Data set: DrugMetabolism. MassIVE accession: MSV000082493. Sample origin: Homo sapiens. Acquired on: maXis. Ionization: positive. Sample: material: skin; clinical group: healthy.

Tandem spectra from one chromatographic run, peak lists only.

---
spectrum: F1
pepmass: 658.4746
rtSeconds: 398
moz: [81.029,95.087,99.034,115.105,115.123,117.089,173.149,176.133,183.102,185.133,214.153,231.196,243.176,272.195,301.224,307.266,388.471,401.229,430.290,655.512,656.513,658.476]
rel: [9.33,3.94,4.21,8.54,4.73,10.51,19.97,7.49,6.30,5.65,18.14,7.36,9.20,12.09,9.46,10.12,4.99,5.65,5.26,100.00,55.32,7.49]

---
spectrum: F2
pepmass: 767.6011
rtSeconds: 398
moz: [115.073,117.088,137.101,166.124,175.132,186.123,233.187,273.184,307.256,309.281,427.800,447.299,505.324,621.423,763.500,763.876,764.190,764.525,764.860,765.190,765.585,767.600]
rel: [2.74,5.21,5.71,1.85,1.78,2.47,1.81,3.74,4.71,2.28,1.97,1.89,1.97,1.78,1.97,2.43,15.12,20.46,13.51,4.32,29.69,100.00]

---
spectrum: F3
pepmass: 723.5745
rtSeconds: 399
moz: [101.094,108.081,115.070,117.086,175.129,204.156,227.200,228.200,233.173,291.218,307.261,308.274,309.228,551.335,607.390,608.395,663.459,664.455,665.462,720.537,721.555,723.574]
rel: [2.59,3.12,2.06,5.66,5.60,2.33,3.51,2.30,5.57,2.51,8.11,2.92,2.39,1.91,4.98,2.09,12.17,5.69,2.09,2.09,9.72,100.00]

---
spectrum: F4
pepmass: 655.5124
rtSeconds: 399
moz: [81.026,108.084,116.117,117.091,159.135,173.073,173.156,175.134,214.156,231.199,233.171,235.173,243.195,265.132,267.155,337.104,338.107,339.110,652.520,653.437,653.523,655.510]
rel: [4.50,2.59,2.74,3.43,3.89,2.59,3.81,3.51,5.64,10.60,3.81,2.59,2.51,2.59,2.51,37.65,34.52,9.38,6.32,3.12,10.75,100.00]

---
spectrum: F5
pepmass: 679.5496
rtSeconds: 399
moz: [115.070,117.085,166.131,171.133,175.131,192.123,227.198,233.179,247.838,307.264,337.105,338.109,359.228,365.136,366.139,367.129,621.411,676.469,676.571,677.483,677.531,679.548]
rel: [2.38,3.38,2.05,1.89,3.02,1.53,11.27,1.65,1.65,8.50,40.45,11.96,1.89,100.00,22.86,1.97,1.77,2.62,1.53,5.11,4.47,38.40]

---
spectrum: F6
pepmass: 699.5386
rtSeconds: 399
moz: [117.089,137.104,185.110,197.080,268.102,284.871,322.203,323.262,325.220,360.248,380.234,417.228,438.290,467.311,496.330,518.097,641.430,679.469,695.535,697.522,697.569,699.539]
rel: [9.25,6.13,3.68,3.59,3.21,3.49,3.21,9.81,4.43,7.83,3.68,3.96,7.07,6.51,4.90,3.30,3.49,5.00,3.30,9.15,8.59,100.00]

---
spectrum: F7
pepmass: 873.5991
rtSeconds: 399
moz: [75.046,159.138,231.149,233.174,235.161,272.179,293.692,418.320,472.147,505.330,560.333,563.375,718.459,737.502,869.672,870.618,870.676,871.122,871.593,871.639,872.085,873.602]
rel: [2.40,3.04,2.09,3.23,2.09,2.28,2.28,2.15,2.15,3.10,2.09,2.72,2.02,4.11,7.21,4.36,4.17,6.20,5.57,9.93,3.80,100.00]

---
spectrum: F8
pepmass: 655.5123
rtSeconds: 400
moz: [89.040,101.055,115.074,115.107,117.086,137.099,173.116,173.154,174.161,181.152,185.134,214.154,249.203,307.253,337.101,338.108,339.106,485.336,652.532,653.430,653.510,655.513]
rel: [1.44,1.30,1.44,3.17,2.41,1.48,1.51,2.70,1.87,1.40,2.45,2.74,1.37,2.84,24.29,20.26,5.33,1.48,2.59,2.09,5.36,100.00]

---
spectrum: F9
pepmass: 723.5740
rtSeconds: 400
moz: [85.095,87.037,99.075,101.091,117.087,157.125,175.131,227.202,233.173,262.255,307.265,495.271,546.524,552.339,607.394,608.380,608.409,663.458,664.451,708.576,721.562,723.574]
rel: [1.76,2.47,2.22,1.86,4.95,2.29,3.73,3.23,3.23,2.94,4.95,2.22,2.37,2.55,2.83,1.97,1.54,7.10,3.84,1.86,17.18,100.00]

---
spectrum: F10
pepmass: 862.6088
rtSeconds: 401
moz: [99.076,101.092,117.088,157.121,175.133,186.122,215.145,233.175,235.162,244.166,272.179,273.188,302.206,331.231,389.263,447.295,563.376,619.401,621.417,858.581,859.081,859.580]
rel: [41.26,45.78,66.11,62.21,78.61,52.93,64.16,68.70,31.96,87.06,35.64,55.08,83.35,42.33,48.39,56.15,45.58,33.69,43.63,70.61,70.85,100.00]

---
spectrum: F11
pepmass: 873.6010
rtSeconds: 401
moz: [99.075,115.073,117.087,175.134,186.121,215.148,217.103,228.207,233.173,273.185,389.258,441.660,505.347,679.452,737.508,854.601,869.674,870.128,870.650,871.127,871.626,873.601]
rel: [3.05,1.62,3.63,3.12,2.23,1.97,2.19,1.47,2.55,4.63,2.33,1.65,1.90,2.19,3.05,1.97,4.60,1.69,4.49,7.21,8.04,100.00]

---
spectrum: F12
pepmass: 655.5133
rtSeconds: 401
moz: [117.086,140.113,166.125,173.153,187.110,211.142,259.128,263.049,280.262,309.208,311.276,314.279,337.104,338.108,339.112,340.111,400.083,435.355,652.519,653.497,653.534,655.510]
rel: [3.12,1.23,1.36,2.42,1.50,1.36,1.32,1.50,1.23,1.28,1.19,1.32,15.23,19.19,4.89,1.76,1.32,1.36,1.28,3.08,4.45,100.00]

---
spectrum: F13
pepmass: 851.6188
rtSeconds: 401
moz: [87.039,99.075,101.092,108.084,115.073,117.087,118.091,137.104,157.119,159.136,166.127,175.131,176.135,195.148,204.151,215.164,233.174,262.192,291.214,425.308,847.637,848.630]
rel: [26.61,27.32,12.94,38.84,27.03,57.62,12.23,16.93,20.76,14.65,26.61,100.00,12.09,19.35,35.69,17.36,42.68,27.03,51.22,18.92,51.51,27.32]

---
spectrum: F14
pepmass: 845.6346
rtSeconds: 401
moz: [99.076,108.081,115.073,157.117,175.119,195.151,204.152,215.167,227.202,233.175,244.162,322.231,533.323,679.461,841.576,841.685,841.913,842.091,842.255,842.595,843.578,845.634]
rel: [1.77,2.14,2.98,5.84,1.77,1.85,4.20,1.89,3.36,8.03,2.02,1.93,1.77,2.31,8.07,3.91,6.13,2.02,4.96,8.65,4.41,100.00]

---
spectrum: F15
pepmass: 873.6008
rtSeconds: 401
moz: [99.076,101.092,117.088,157.100,157.126,175.130,186.123,215.143,244.164,291.218,389.260,445.279,621.422,679.477,853.581,869.647,869.667,870.111,870.622,871.123,871.626,873.601]
rel: [1.19,1.78,1.72,0.97,0.91,1.09,1.57,2.11,1.20,1.50,1.78,0.91,1.81,1.57,0.96,1.55,2.03,1.72,2.16,7.83,10.50,100.00]

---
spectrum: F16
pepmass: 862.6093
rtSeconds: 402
moz: [81.026,101.092,115.072,117.088,175.132,186.124,215.143,233.176,235.161,244.162,273.185,302.212,389.268,447.294,505.337,563.375,621.412,679.462,737.500,858.577,859.077,859.583]
rel: [35.23,43.19,60.64,88.82,80.42,58.79,73.34,54.35,33.84,50.68,76.71,37.38,35.99,49.93,49.32,44.12,40.11,39.50,40.58,58.20,100.00,45.48]

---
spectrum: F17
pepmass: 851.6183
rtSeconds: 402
moz: [87.039,99.077,101.091,108.082,115.072,117.087,137.105,157.119,159.137,166.127,175.132,176.138,195.152,204.153,215.157,233.175,262.196,291.216,349.261,425.312,657.484,847.641]
rel: [11.42,24.60,22.84,39.21,37.45,60.89,48.61,25.51,18.23,19.14,100.00,9.57,10.08,29.05,12.76,72.31,29.05,25.78,14.27,14.53,11.92,30.22]

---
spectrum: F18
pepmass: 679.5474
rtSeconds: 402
moz: [108.080,115.075,117.088,154.083,163.074,175.133,227.198,268.169,305.228,307.263,334.181,337.105,338.109,339.112,365.137,366.141,367.135,443.265,523.488,677.471,677.528,679.549]
rel: [2.53,2.36,7.95,1.42,1.59,5.11,7.43,1.46,1.59,4.98,1.42,34.11,5.24,2.58,81.10,17.57,1.85,1.76,1.55,2.88,13.66,100.00]

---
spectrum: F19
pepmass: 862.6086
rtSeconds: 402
moz: [99.076,101.092,117.088,157.119,175.131,186.123,214.135,215.145,233.177,244.165,273.187,302.207,331.226,389.253,445.276,447.297,505.338,621.421,679.457,858.581,859.079,859.583]
rel: [51.07,60.84,84.67,42.24,81.49,89.75,40.89,100.00,56.84,94.14,97.51,91.99,54.98,52.83,39.16,47.27,40.70,39.58,43.16,71.63,96.29,63.82]

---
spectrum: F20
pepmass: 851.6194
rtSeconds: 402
moz: [87.038,99.077,101.090,108.082,115.077,117.088,137.105,157.120,166.125,175.131,176.135,195.148,204.153,233.173,262.195,291.216,291.721,349.258,425.311,484.356,541.394,847.644]
rel: [17.43,16.82,18.85,26.05,16.82,98.88,27.34,37.60,40.11,100.00,13.07,32.13,43.77,67.48,34.86,55.22,16.42,26.44,17.72,14.49,19.96,22.39]

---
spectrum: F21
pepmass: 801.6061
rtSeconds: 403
moz: [100.077,108.080,117.087,137.101,166.127,175.131,176.133,215.146,227.199,228.204,233.173,291.219,307.261,323.250,349.254,407.302,496.328,797.601,798.622,799.588,799.651,801.606]
rel: [1.18,4.18,4.61,1.82,2.33,8.93,1.82,2.08,3.48,1.40,1.88,1.77,2.11,1.32,1.40,1.21,1.77,2.78,2.36,1.88,2.75,100.00]

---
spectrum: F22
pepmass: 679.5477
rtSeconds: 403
moz: [108.083,117.087,137.107,175.130,227.196,243.093,245.222,307.259,308.262,331.738,337.106,338.073,338.110,339.108,365.136,366.136,367.122,381.195,675.471,676.573,677.533,679.547]
rel: [4.24,2.95,2.41,3.93,2.37,1.74,1.83,3.40,1.70,1.61,33.59,1.83,7.73,1.79,77.34,19.35,1.70,1.92,1.52,1.47,15.23,100.00]

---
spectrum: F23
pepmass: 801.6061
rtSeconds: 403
moz: [108.081,115.070,117.088,166.135,175.129,195.149,215.143,215.169,224.169,227.201,228.209,233.176,234.180,271.219,291.218,349.266,797.615,798.525,798.620,798.672,799.581,801.606]
rel: [2.74,1.51,6.92,1.56,2.34,2.09,1.53,1.18,1.43,3.34,2.87,5.15,2.21,1.66,3.29,1.76,2.94,2.09,2.59,2.01,3.95,100.00]

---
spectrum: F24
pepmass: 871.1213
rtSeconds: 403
moz: [115.071,117.087,157.125,175.126,185.117,186.122,206.135,234.180,244.166,302.207,331.232,349.259,447.299,503.313,505.340,563.381,564.378,621.419,622.434,679.462,795.545,871.119]
rel: [10.47,18.35,10.60,9.95,9.17,21.06,16.28,7.50,12.66,17.70,9.69,7.75,21.06,10.21,25.20,14.73,7.75,18.99,9.30,9.82,14.86,100.00]

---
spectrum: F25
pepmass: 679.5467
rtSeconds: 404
moz: [108.081,115.106,117.089,159.146,166.127,175.131,219.034,233.161,291.217,293.714,307.236,307.268,308.270,337.105,338.107,365.137,366.141,367.154,375.209,658.509,677.534,679.549]
rel: [3.83,1.81,8.03,1.48,1.24,3.87,1.65,2.31,3.54,2.10,1.48,2.22,1.24,43.58,4.86,100.00,17.33,1.85,1.24,1.36,24.63,95.36]

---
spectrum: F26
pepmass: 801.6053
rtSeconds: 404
moz: [101.093,108.082,115.072,117.086,137.104,166.124,175.132,195.152,203.093,227.200,228.197,231.155,233.174,262.193,349.256,797.537,797.648,798.623,798.663,799.533,799.608,801.607]
rel: [1.26,1.33,3.92,5.55,1.51,1.42,5.11,1.21,1.33,3.62,2.04,1.19,3.32,1.15,1.90,1.58,5.02,1.81,1.54,1.26,3.16,100.00]

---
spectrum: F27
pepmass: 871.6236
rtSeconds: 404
moz: [117.087,157.118,175.129,186.120,206.138,215.137,227.202,244.166,273.180,302.209,389.254,445.270,447.295,448.290,505.332,505.359,563.376,621.423,679.463,737.505,795.542,871.625]
rel: [14.42,19.43,24.91,25.39,13.16,13.48,12.85,11.60,12.07,13.01,21.16,11.91,39.50,14.42,12.07,10.97,13.95,14.42,20.69,15.67,21.00,100.00]

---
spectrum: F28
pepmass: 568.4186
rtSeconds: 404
moz: [87.041,99.075,101.055,108.082,115.071,117.086,118.091,137.104,157.119,166.125,175.133,195.151,204.155,233.175,277.219,291.224,349.258,367.270,411.362,412.366,541.400,565.568]
rel: [4.54,10.86,3.57,32.15,5.43,23.89,3.94,15.03,4.69,7.89,31.10,4.46,6.48,20.02,8.33,5.43,4.76,5.36,100.00,11.31,4.91,4.24]

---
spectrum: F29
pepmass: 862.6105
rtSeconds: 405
moz: [101.092,117.087,157.103,157.118,175.132,186.123,215.145,233.174,244.166,273.186,302.208,331.229,360.251,389.255,447.295,505.337,563.375,621.416,679.459,737.502,858.577,859.079]
rel: [24.08,61.08,25.93,31.59,50.78,60.40,66.41,40.77,66.94,100.00,49.80,34.20,25.93,27.91,28.59,27.51,29.32,34.81,30.54,30.57,37.11,39.09]

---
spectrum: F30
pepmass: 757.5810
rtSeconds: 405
moz: [81.027,99.077,101.092,175.131,227.201,229.208,267.172,325.229,380.247,409.268,438.290,467.310,496.335,505.334,506.343,554.374,753.626,754.600,754.641,755.551,755.590,757.582]
rel: [1.62,2.46,1.26,1.75,3.43,2.37,1.33,1.75,2.41,2.68,1.88,2.01,3.19,3.74,1.42,2.43,1.46,2.06,1.84,2.43,2.12,100.00]
